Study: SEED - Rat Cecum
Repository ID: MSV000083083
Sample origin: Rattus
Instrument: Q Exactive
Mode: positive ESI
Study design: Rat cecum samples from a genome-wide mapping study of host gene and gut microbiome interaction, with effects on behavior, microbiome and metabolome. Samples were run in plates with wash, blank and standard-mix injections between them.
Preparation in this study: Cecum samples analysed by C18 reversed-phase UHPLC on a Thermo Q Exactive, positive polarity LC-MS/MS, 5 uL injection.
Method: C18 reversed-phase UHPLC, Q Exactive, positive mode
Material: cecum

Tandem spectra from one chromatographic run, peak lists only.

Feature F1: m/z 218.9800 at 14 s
218.9836=100
190.9885=21
200.9728=16
84.9597=4
162.9936=4
191.9894=3
134.9988=3
172.9778=3
201.9737=3
84.0808=1
153.0092=1
159.0500=1
182.9630=1
102.9700=1

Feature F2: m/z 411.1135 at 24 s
159.0278=100
163.0618=30
275.0751=24
141.1484=6
356.8319=6
154.0762=5
73.0321=5

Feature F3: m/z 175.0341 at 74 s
146.0599=100
175.0341=23
147.0640=11
151.9379=10
125.0029=6
81.0697=5
52.9848=4

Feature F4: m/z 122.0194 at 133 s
122.0192=100
97.0077=23
116.9661=4
99.0032=4
72.9375=4
78.9971=3
62.9294=3
80.9450=2
90.9478=1
104.0089=1
60.9868=1
100.0244=1
67.0546=1
79.0543=1

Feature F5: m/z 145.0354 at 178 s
122.0193=100
121.9662=12
97.0077=9
84.9598=5
118.0653=3
104.0087=3

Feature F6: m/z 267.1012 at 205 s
267.0998=100
249.0909=47
221.0963=38
225.0906=27
107.0489=15
249.1476=15
145.0643=9
207.0803=8
239.1065=7
120.8339=6
172.0825=6
82.8822=6

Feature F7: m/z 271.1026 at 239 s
271.1028=100
87.9769=30
253.1928=5

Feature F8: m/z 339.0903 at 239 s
90.9766=100
271.1025=57
311.0954=12
293.0839=9
87.9770=7
62.9820=5
272.1053=4

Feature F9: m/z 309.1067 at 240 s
309.1065=100
159.0394=23
291.2113=6
235.0520=5
147.0307=5
251.1812=5
96.9765=5
244.0350=5
284.9218=4
185.1336=4
201.9931=4
58.0414=4
69.8957=3

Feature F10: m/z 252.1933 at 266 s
252.1931=100
125.8740=6
223.2217=5
82.0173=5

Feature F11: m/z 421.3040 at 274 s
421.3030=100
315.1673=25
279.2341=2
255.7543=2

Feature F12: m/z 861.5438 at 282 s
453.2582=100
454.2654=13
431.2777=11

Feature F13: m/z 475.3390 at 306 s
475.3398=100
82.9451=20
292.7354=4
463.8915=4
127.0206=4
270.9981=4
90.1149=3
87.9470=3
61.9173=3

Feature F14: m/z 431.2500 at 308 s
431.2451=100
413.2371=45
414.2393=7
413.2789=6
395.2243=6
77.0225=5
229.1944=4
147.1159=3
256.9994=3
350.9648=3
81.0698=3
52.0526=3

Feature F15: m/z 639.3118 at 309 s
224.0658=100
335.1331=70
212.0655=25
337.1494=23
347.1342=21
313.1505=19
336.1364=13
225.0694=4
516.5175=4
521.3893=4
123.0270=4
229.2440=4
315.1685=4
81.9566=3

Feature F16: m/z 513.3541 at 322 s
513.3553=100
431.2458=11
361.2358=11
413.2383=10
345.2409=10
449.2556=8
467.2669=8
289.1768=7
206.9474=7
445.9740=6
166.2122=5
369.9648=5
115.8729=5

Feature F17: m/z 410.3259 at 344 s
357.2791=100
410.3233=73
407.1667=39
335.1429=26
193.8644=23
82.0883=21
72.0588=20
307.1205=19
68.0754=19
85.1178=17

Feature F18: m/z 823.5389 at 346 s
449.2576=100
431.2467=59
413.2375=45
467.2693=12
432.2499=8
757.1826=8
576.8384=6
211.0986=6
52.9462=4

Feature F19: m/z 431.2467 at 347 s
431.2468=100
413.2364=89
395.2250=18
414.2398=8
375.1636=5

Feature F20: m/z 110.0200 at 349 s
87.0041=100
96.0094=12
77.9990=8
72.9374=7
67.0546=6

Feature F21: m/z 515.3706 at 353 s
515.3711=100
363.2512=11
276.9126=6
400.1281=6
328.8033=6
63.9806=5
139.0368=5
78.9174=4

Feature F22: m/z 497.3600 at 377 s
497.3611=100
184.0732=56
104.1071=47
345.2397=11
91.1212=9
330.7783=8
180.7931=7

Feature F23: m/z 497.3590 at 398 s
497.3643=100
345.2398=12
278.0627=8
461.0320=7
335.3648=7
145.8309=7
87.9268=6
69.0112=5

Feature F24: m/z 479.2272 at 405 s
80.9480=100
479.2261=15
421.2664=11
289.8603=7
346.8780=7
144.0894=6
170.9492=6

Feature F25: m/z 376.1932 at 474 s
335.1656=100
336.1696=19
333.1525=19
57.9113=4

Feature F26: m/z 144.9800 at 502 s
121.9661=100
62.9294=20
103.9556=12
144.9821=3

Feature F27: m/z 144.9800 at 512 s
121.9660=100
62.9294=20
103.9555=12
144.9820=3

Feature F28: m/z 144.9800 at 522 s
121.9660=100
62.9294=19
103.9555=13
144.9821=3

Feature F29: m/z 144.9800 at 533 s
121.9661=100
62.9294=20
103.9555=12
144.9821=3

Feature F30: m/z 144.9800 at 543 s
121.9661=100
62.9294=20
103.9555=13
144.9820=4
